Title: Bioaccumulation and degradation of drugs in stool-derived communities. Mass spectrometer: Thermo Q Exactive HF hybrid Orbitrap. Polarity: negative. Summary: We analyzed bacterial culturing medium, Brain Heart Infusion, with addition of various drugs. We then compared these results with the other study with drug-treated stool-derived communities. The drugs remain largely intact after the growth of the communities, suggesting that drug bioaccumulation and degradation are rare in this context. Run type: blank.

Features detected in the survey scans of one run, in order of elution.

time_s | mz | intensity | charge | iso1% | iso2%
165 | 153.8680 | 3.7e4 | - | - | -
165 | 347.8327 | 3.0e4 | - | - | -
165 | 321.0180 | 2.9e4 | - | - | -
165 | 158.9385 | 2.9e4 | - | - | -
165 | 174.8282 | 2.9e4 | - | - | -
165 | 219.8452 | 2.8e4 | - | - | -
165 | 341.8364 | 2.8e4 | - | - | -
165 | 286.8413 | 2.7e4 | - | - | -
165 | 210.8839 | 2.6e4 | - | - | -
165 | 277.8284 | 2.1e4 | - | - | -
165 | 142.9954 | 2.1e4 | - | - | -
165 | 86.9855 | 2.1e4 | - | - | -
165 | 255.8223 | 6.9e4 | - | - | -
165 | 305.8851 | 5.2e4 | - | - | -
165 | 189.8576 | 3.7e4 | - | - | -
165 | 330.8994 | 3.5e4 | - | - | -
165 | 347.8724 | 3.1e4 | - | - | -
165 | 259.8164 | 3.0e4 | - | - | -
165 | 321.8725 | 2.9e4 | - | - | -
165 | 181.9468 | 2.3e4 | - | - | -
166 | 170.8327 | 9.0e4 | - | - | -
166 | 232.9446 | 6.4e4 | - | - | -
166 | 91.0056 | 5.1e4 | - | - | -
166 | 172.8298 | 5.1e4 | - | - | -
166 | 291.8961 | 3.7e4 | - | - | -
166 | 275.8798 | 2.7e4 | - | - | -
166 | 368.8578 | 2.6e4 | - | - | -
166 | 144.8916 | 2.6e4 | - | - | -
166 | 197.8519 | 2.3e4 | - | - | -
166 | 148.9384 | 2.3e4 | - | - | -
166 | 108.9349 | 2.2e4 | - | - | -
166 | 109.0400 | 2.2e4 | - | - | -
166 | 129.9750 | 2.4e5 | - | - | -
166 | 100.9145 | 4.2e4 | - | - | -
166 | 343.8935 | 3.7e4 | - | - | -
166 | 368.9080 | 3.3e4 | - | - | -
166 | 61.9784 | 3.2e4 | - | - | -
166 | 327.8591 | 2.3e4 | - | - | -
166 | 168.8357 | 6.3e4 | - | - | -
166 | 257.8193 | 5.5e4 | - | - | -
166 | 197.8895 | 3.7e4 | - | - | -
166 | 138.9062 | 3.0e4 | - | - | -
166 | 348.8595 | 3.0e4 | - | - | -
166 | 116.9227 | 2.5e4 | - | - | -
166 | 103.9362 | 2.2e4 | - | - | -
167 | 180.8992 | 1.8e5 | - | - | -
167 | 264.8820 | 8.4e4 | - | - | -
167 | 199.8507 | 8.0e4 | - | - | -
167 | 315.8336 | 7.9e4 | - | - | -
167 | 182.8961 | 6.3e4 | - | - | -
167 | 170.8703 | 6.2e4 | - | - | -
167 | 115.8975 | 4.2e4 | - | - | -
167 | 191.9280 | 3.5e4 | - | - | -
167 | 196.8767 | 2.6e4 | - | - | -
167 | 267.8480 | 2.4e4 | - | - | -
167 | 162.8929 | 2.1e4 | - | - | -
167 | 398.7944 | 2.0e4 | - | - | -
167 | 172.0884 | 1.9e5 | - | - | -
167 | 160.8415 | 6.7e4 | - | - | -
167 | 240.0762 | 6.6e4 | - | - | -
167 | 472.8341 | 5.7e4 | - | - | -
167 | 332.8695 | 4.6e4 | - | - | -
167 | 121.9038 | 2.2e4 | - | - | -
167 | 190.8879 | 2.0e4 | - | - | -
167 | 140.9854 | 1.3e5 | - | - | -
167 | 218.0805 | 8.6e4 | - | - | -
168 | 342.9541 | 6.5e4 | - | - | -
168 | 197.9092 | 4.4e4 | - | - | -
168 | 275.8882 | 2.7e4 | - | - | -
168 | 255.0263 | 2.1e4 | - | - | -
168 | 274.9667 | 1.4e5 | - | - | -
168 | 320.9722 | 1.3e5 | - | - | -
168 | 311.0165 | 1.0e5 | - | - | -
168 | 185.0063 | 9.8e4 | - | - | -
168 | 167.0092 | 7.4e4 | - | - | -
168 | 204.9833 | 4.4e4 | - | - | -
168 | 259.0016 | 4.2e4 | - | - | -
168 | 281.0193 | 2.8e4 | - | - | -
169 | 188.9412 | 2.4e5 | 1 | 14 | -
169 | 165.0122 | 2.4e5 | - | - | -
169 | 305.0120 | 2.3e5 | - | - | -
169 | 227.0128 | 2.1e5 | - | - | -
169 | 383.0281 | 2.1e5 | - | - | -
169 | 196.9499 | 1.7e5 | - | - | -
169 | 315.9697 | 1.5e5 | - | - | -
169 | 236.0912 | 1.5e5 | - | - | -
169 | 317.0409 | 1.3e5 | - | - | -
169 | 75.0301 | 1.3e5 | - | - | -
169 | 162.9886 | 1.1e5 | - | - | -
169 | 445.0846 | 1.1e5 | - | - | -
169 | 170.9906 | 1.0e5 | - | - | -
169 | 293.9880 | 9.3e4 | - | - | -
169 | 152.9999 | 9.1e4 | - | - | -
169 | 248.9821 | 8.7e4 | - | - | -
169 | 179.0556 | 8.7e4 | - | - | -
169 | 205.0306 | 7.7e4 | - | - | -
169 | 231.9181 | 7.6e4 | - | - | -
169 | 198.9468 | 6.8e4 | - | - | -
169 | 176.9975 | 6.3e4 | - | - | -
169 | 234.9237 | 6.0e4 | - | - | -
169 | 241.0105 | 5.8e4 | - | - | -
169 | 245.9877 | 5.6e4 | - | - | -
169 | 251.9768 | 5.4e4 | - | - | -
169 | 146.0453 | 5.4e4 | - | - | -
169 | 385.0297 | 5.1e4 | - | - | -
169 | 411.9233 | 4.9e4 | - | - | -
169 | 253.0714 | 4.5e4 | - | - | -
169 | 249.9421 | 4.2e4 | - | - | -
169 | 230.9410 | 4.1e4 | - | - | -
169 | 208.9733 | 3.4e4 | - | - | -
169 | 255.9292 | 3.4e4 | - | - | -
169 | 387.0258 | 3.2e4 | - | - | -
169 | 115.0029 | 3.1e4 | - | - | -
169 | 155.0707 | 3.0e4 | - | - | -
169 | 172.9102 | 2.9e4 | - | - | -
169 | 167.0155 | 2.8e4 | - | - | -
169 | 210.9744 | 2.2e4 | - | - | -
169 | 114.9333 | 2.0e5 | - | - | -
169 | 248.9220 | 1.8e5 | - | - | -
169 | 231.8657 | 1.7e5 | - | - | -
169 | 252.9847 | 1.6e5 | - | - | -
169 | 301.0902 | 1.5e5 | - | - | -
169 | 313.0459 | 1.1e5 | - | - | -
169 | 310.0381 | 1.1e5 | - | - | -
169 | 231.9452 | 9.1e4 | - | - | -
169 | 254.9847 | 8.7e4 | - | - | -
169 | 133.0135 | 7.1e4 | - | - | -
169 | 285.9646 | 6.9e4 | - | - | -
169 | 142.9434 | 6.6e4 | - | - | -
169 | 203.9365 | 5.8e4 | - | - | -
169 | 208.9790 | 5.5e4 | - | - | -
169 | 174.0348 | 5.5e4 | - | - | -
169 | 223.0197 | 5.3e4 | - | - | -
169 | 202.9970 | 5.3e4 | - | - | -
169 | 304.9560 | 5.2e4 | - | - | -
169 | 297.9247 | 4.9e4 | - | - | -
169 | 111.0077 | 4.8e4 | - | - | -
169 | 159.0068 | 4.1e4 | - | - | -
169 | 235.0037 | 3.5e4 | - | - | -
169 | 97.9305 | 3.2e4 | - | - | -
169 | 103.0028 | 3.2e4 | - | - | -
169 | 223.9006 | 2.6e4 | - | - | -
169 | 131.0534 | 2.1e5 | - | - | -
169 | 353.0563 | 2.0e5 | - | - | -
169 | 234.0423 | 1.9e5 | - | - | -
169 | 238.9607 | 1.6e5 | - | - | -
169 | 130.0471 | 1.2e5 | - | - | -
169 | 379.0333 | 1.1e5 | - | - | -
169 | 285.0397 | 1.0e5 | - | - | -
169 | 186.9891 | 1.0e5 | - | - | -
169 | 204.9998 | 7.8e4 | - | - | -
169 | 231.9931 | 7.5e4 | - | - | -
169 | 116.9045 | 7.1e4 | - | - | -
169 | 390.8707 | 6.9e4 | - | - | -
169 | 231.9873 | 6.5e4 | - | - | -
169 | 217.8538 | 6.2e4 | - | - | -
169 | 381.0333 | 4.8e4 | - | - | -
169 | 352.9092 | 4.8e4 | - | - | -
169 | 369.0774 | 4.1e4 | - | - | -
169 | 286.9510 | 3.8e4 | - | - | -
169 | 155.0456 | 2.2e4 | - | - | -
169 | 144.8909 | 2.1e4 | - | - | -
170 | 171.0461 | 2.0e5 | - | - | -
170 | 343.1008 | 1.6e5 | - | - | -
170 | 269.0235 | 1.5e5 | - | - | -
170 | 288.9827 | 1.5e5 | - | - | -
170 | 375.0381 | 1.4e5 | - | - | -
170 | 207.0230 | 1.0e5 | - | - | -
170 | 250.9896 | 7.6e4 | - | - | -
170 | 247.0416 | 7.5e4 | - | - | -
170 | 357.9805 | 7.2e4 | - | - | -
170 | 365.0828 | 6.2e4 | - | - | -
170 | 300.9609 | 6.2e4 | - | - | -
170 | 240.9577 | 5.1e4 | - | - | -
170 | 265.9798 | 4.5e4 | - | - | -
170 | 124.9542 | 4.0e4 | - | - | -
170 | 111.0078 | 3.7e4 | - | - | -
170 | 229.0050 | 3.5e4 | - | - | -
170 | 158.9385 | 3.3e4 | - | - | -
170 | 267.0099 | 3.2e4 | - | - | -
170 | 216.8536 | 2.0e5 | - | - | -
170 | 316.9771 | 1.8e5 | - | - | -
170 | 171.9100 | 1.7e5 | - | - | -
170 | 384.9647 | 9.0e4 | - | - | -
170 | 307.0216 | 8.1e4 | - | - | -
170 | 291.0063 | 7.2e4 | - | - | -
170 | 214.8795 | 7.0e4 | - | - | -
170 | 96.0083 | 3.0e4 | - | - | -
170 | 375.0097 | 2.8e4 | - | - | -
170 | 100.9523 | 2.8e4 | - | - | -
170 | 299.0160 | 2.6e4 | - | - | -
170 | 261.0050 | 2.5e4 | - | - | -
170 | 192.9327 | 2.3e4 | - | - | -
171 | 394.9205 | 4.3e4 | - | - | -
171 | 165.8940 | 3.2e4 | - | - | -
171 | 343.8937 | 2.7e4 | - | - | -
171 | 317.8304 | 4.6e4 | - | - | -
171 | 274.8911 | 3.2e4 | - | - | -
171 | 90.9986 | 2.8e4 | - | - | -
171 | 113.3232 | 2.6e4 | - | - | -
